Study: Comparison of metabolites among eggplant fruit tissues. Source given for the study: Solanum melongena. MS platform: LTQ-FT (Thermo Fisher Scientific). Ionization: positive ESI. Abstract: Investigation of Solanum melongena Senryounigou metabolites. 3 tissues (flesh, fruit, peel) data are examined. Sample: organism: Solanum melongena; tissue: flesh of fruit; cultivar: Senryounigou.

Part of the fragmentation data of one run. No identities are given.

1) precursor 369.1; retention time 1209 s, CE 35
145.0 5.7
177.1 100.0
178.1 3.7

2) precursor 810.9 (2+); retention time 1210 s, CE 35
308.3 3.2
456.4 3.2
666.2 18.8
667.0 3.8
671.5 2.7
680.1 54.4
681.1 9.7
722.7 16.4
723.7 3.7
727.8 5.8
728.7 2.6
736.7 100.0
737.6 18.1
788.0 9.3
788.6 10.5
792.8 3.0
793.6 6.2
994.6 2.9
1065.5 9.9
1066.6 4.8
1164.6 18.5
1165.6 11.3
1166.6 4.3
1221.6 10.6
1222.6 7.2
1223.7 2.4

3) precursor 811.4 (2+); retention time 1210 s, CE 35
308.2 2.5
456.3 2.3
538.3 2.1
666.2 15.1
667.1 2.9
680.1 56.6
681.0 14.2
722.6 16.1
723.6 4.5
727.7 5.3
728.5 3.7
736.7 100.0
737.6 27.0
780.3 2.1
788.2 20.2
789.0 4.3
793.2 4.4
794.0 4.7
994.6 4.8
1065.5 8.1
1066.5 4.2
1164.6 18.2
1165.5 14.2
1166.6 3.4
1221.6 7.5
1222.6 5.5

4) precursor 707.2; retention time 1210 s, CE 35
323.1 38.7
324.2 2.6
341.1 16.2
451.0 2.0
469.1 7.0
497.3 10.5
515.0 100.0
516.1 8.2

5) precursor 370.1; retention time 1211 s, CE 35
145.2 3.8
177.1 100.0
178.1 9.8

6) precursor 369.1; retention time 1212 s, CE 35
145.1 4.9
177.1 100.0
178.1 3.2

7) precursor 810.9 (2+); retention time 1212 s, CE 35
308.3 3.1
657.8 2.2
666.0 14.8
667.0 3.3
672.0 2.0
680.2 74.7
681.2 8.7
722.7 17.9
723.7 3.0
727.8 5.5
736.6 100.0
737.5 19.2
787.9 11.0
788.6 8.4
793.2 3.8
794.2 4.5
994.5 3.8
995.4 3.2
1065.6 10.6
1066.5 4.4
1067.5 2.0
1164.6 24.0
1165.6 10.5
1166.7 5.1
1221.7 11.7
1222.6 6.4
1223.7 2.3

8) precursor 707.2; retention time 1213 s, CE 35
323.1 37.1
324.0 3.6
341.3 15.3
469.1 9.3
497.2 25.4
515.0 100.0
516.1 12.2
603.0 2.1
648.3 2.5
650.9 3.0
653.3 2.8
658.5 3.6

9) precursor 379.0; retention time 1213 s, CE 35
310.0 100.0
311.1 14.6
312.0 27.0

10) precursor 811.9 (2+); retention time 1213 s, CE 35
290.2 2.1
308.2 4.1
456.3 2.1
538.2 2.1
665.8 12.0
666.6 8.8
667.5 2.6
680.1 64.8
681.1 8.2
722.6 14.5
723.4 3.3
727.7 4.2
728.6 3.4
736.6 100.0
737.6 24.6
788.1 19.1
789.0 5.3
789.8 2.1
793.7 7.5
794.6 2.2
994.6 4.7
1065.6 8.2
1066.5 2.6
1164.6 18.7
1165.6 12.9
1166.6 4.9
1221.6 7.3
1222.7 6.1

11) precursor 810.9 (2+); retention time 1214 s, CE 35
308.3 5.7
421.3 2.4
439.4 4.4
626.5 3.0
657.6 3.9
665.9 19.7
666.6 15.9
680.1 93.5
680.9 12.2
681.6 6.1
688.9 2.7
722.6 21.8
723.6 7.2
727.3 2.4
728.1 7.4
736.4 84.5
737.1 100.0
738.0 8.6
788.2 26.7
789.0 7.2
789.7 3.3
793.0 3.4
793.7 5.7
794.6 2.2
994.3 7.6
995.4 3.2
1065.5 13.2
1066.5 8.1
1067.6 4.9
1136.6 2.3
1164.6 31.8
1165.5 18.7
1166.6 6.0
1221.6 15.5
1222.6 8.0
1223.6 4.5

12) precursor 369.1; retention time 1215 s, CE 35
145.1 5.0
177.1 100.0
178.2 4.9

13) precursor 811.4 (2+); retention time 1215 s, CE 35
665.9 7.6
666.5 9.2
667.3 3.5
680.1 59.5
681.1 11.9
722.7 13.7
723.6 3.2
727.8 5.8
736.7 100.0
737.6 20.9
787.9 9.0
788.6 13.2
793.5 9.3
794.4 2.2
994.5 4.5
1065.6 7.8
1066.5 4.1
1164.6 18.2
1165.6 9.5
1166.5 3.8
1221.6 7.4
1222.7 4.2
1223.7 2.1

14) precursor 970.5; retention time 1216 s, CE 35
412.5 2.5
908.6 2.1
952.5 100.0
953.5 46.4

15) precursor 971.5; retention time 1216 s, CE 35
412.5 2.5
952.6 100.0
953.5 48.2
954.5 14.3

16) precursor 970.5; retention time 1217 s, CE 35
412.4 2.4
952.5 100.0
953.5 50.3

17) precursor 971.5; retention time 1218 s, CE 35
952.5 100.0
953.5 47.9
954.5 15.5

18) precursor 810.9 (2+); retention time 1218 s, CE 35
308.3 3.2
421.4 2.3
538.5 2.3
665.7 10.3
666.6 12.7
671.6 2.0
680.1 56.0
681.0 12.5
722.6 12.9
723.6 3.8
727.7 4.4
728.6 3.3
736.7 100.0
737.6 16.8
788.2 15.8
788.9 6.1
793.1 6.3
794.1 4.5
994.6 4.7
995.6 2.1
1065.5 7.6
1066.5 3.9
1067.5 2.1
1164.5 17.0
1165.6 10.7
1166.6 4.3
1221.6 8.2
1222.6 5.9
1223.6 2.8

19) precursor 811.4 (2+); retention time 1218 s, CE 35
308.2 2.3
538.4 2.2
666.1 11.8
666.9 3.9
671.3 2.1
679.9 29.1
680.5 23.2
681.6 5.7
722.6 10.5
723.7 2.9
727.7 4.5
736.7 100.0
737.6 15.9
787.9 8.0
788.6 12.9
793.3 6.2
994.4 3.1
995.6 2.3
1065.5 8.5
1066.6 4.9
1164.6 20.4
1165.6 9.5
1166.8 3.3
1221.7 7.1
1222.6 2.9

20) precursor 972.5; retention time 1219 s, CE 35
412.3 3.0
952.5 100.0
953.5 61.6
954.4 16.9
955.5 3.8

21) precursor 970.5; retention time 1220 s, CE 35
412.4 2.5
952.5 100.0
953.5 48.0

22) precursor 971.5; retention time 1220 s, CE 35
412.4 2.7
952.5 100.0
953.5 53.8
954.5 15.6

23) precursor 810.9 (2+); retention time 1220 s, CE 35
308.3 2.7
456.4 2.2
666.2 19.1
666.9 3.9
679.9 37.7
680.6 35.6
722.7 15.7
723.7 3.7
727.8 6.1
736.7 100.0
737.6 20.8
788.0 8.2
788.6 9.8
793.4 6.3
794.1 4.6
994.5 6.0
995.4 2.7
1065.5 11.2
1066.6 4.0
1067.7 2.6
1164.6 21.9
1165.6 10.2
1166.5 4.2
1221.6 8.2
1222.6 8.0
1223.7 2.0

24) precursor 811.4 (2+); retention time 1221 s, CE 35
308.2 3.1
439.2 2.3
666.1 16.7
667.0 2.2
680.1 58.6
681.0 16.0
722.4 8.2
723.2 8.9
727.8 6.3
728.5 3.8
736.7 100.0
737.6 24.0
780.5 2.7
787.8 7.7
788.7 15.4
792.9 2.3
793.6 6.7
994.6 4.4
1065.6 9.6
1066.6 4.7
1067.6 2.2
1164.6 17.9
1165.6 12.9
1166.6 3.9
1221.6 6.1
1222.5 6.0
1223.7 2.5

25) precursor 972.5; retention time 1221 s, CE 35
412.4 3.5
952.5 100.0
953.5 52.6
954.6 14.5
955.5 2.3

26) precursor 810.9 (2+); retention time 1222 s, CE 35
308.2 3.4
439.4 2.3
456.3 3.2
666.1 13.7
667.0 3.7
671.4 3.3
680.1 58.5
681.2 12.8
722.7 14.9
723.6 3.4
727.9 7.2
736.7 100.0
737.7 13.5
788.1 19.2
788.9 3.7
792.8 3.1
793.6 7.9
994.5 4.6
995.6 4.0
1065.5 9.1
1066.5 5.5
1164.6 19.8
1165.6 11.6
1166.6 5.0
1221.5 7.6
1222.6 4.3
1223.7 2.2

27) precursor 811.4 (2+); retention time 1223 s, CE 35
308.4 2.6
421.3 2.3
456.3 2.9
665.9 10.7
666.6 8.3
680.1 54.5
681.1 11.5
682.3 2.3
722.4 7.7
723.1 9.5
727.8 5.0
728.8 2.9
736.6 100.0
737.5 26.3
788.2 17.8
789.1 4.1
793.2 6.6
794.0 2.3
994.5 4.6
995.5 2.6
1065.5 7.9
1066.6 4.1
1164.6 18.1
1165.6 12.8
1166.6 2.9
1221.6 7.2
1222.6 4.5

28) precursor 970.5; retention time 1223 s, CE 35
952.5 100.0
953.6 46.6

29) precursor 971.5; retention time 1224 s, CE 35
952.5 100.0
953.6 48.2
954.5 13.3

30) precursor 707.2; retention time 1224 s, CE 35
243.8 2.1
295.2 3.9
297.3 3.1
323.2 43.9
324.0 3.7
341.2 17.8
342.1 2.8
469.0 18.1
470.2 2.1
495.5 2.5
497.2 9.9
514.5 11.9
515.1 100.0
516.1 9.0
547.9 4.7
689.0 4.2
690.1 6.0
690.7 3.4
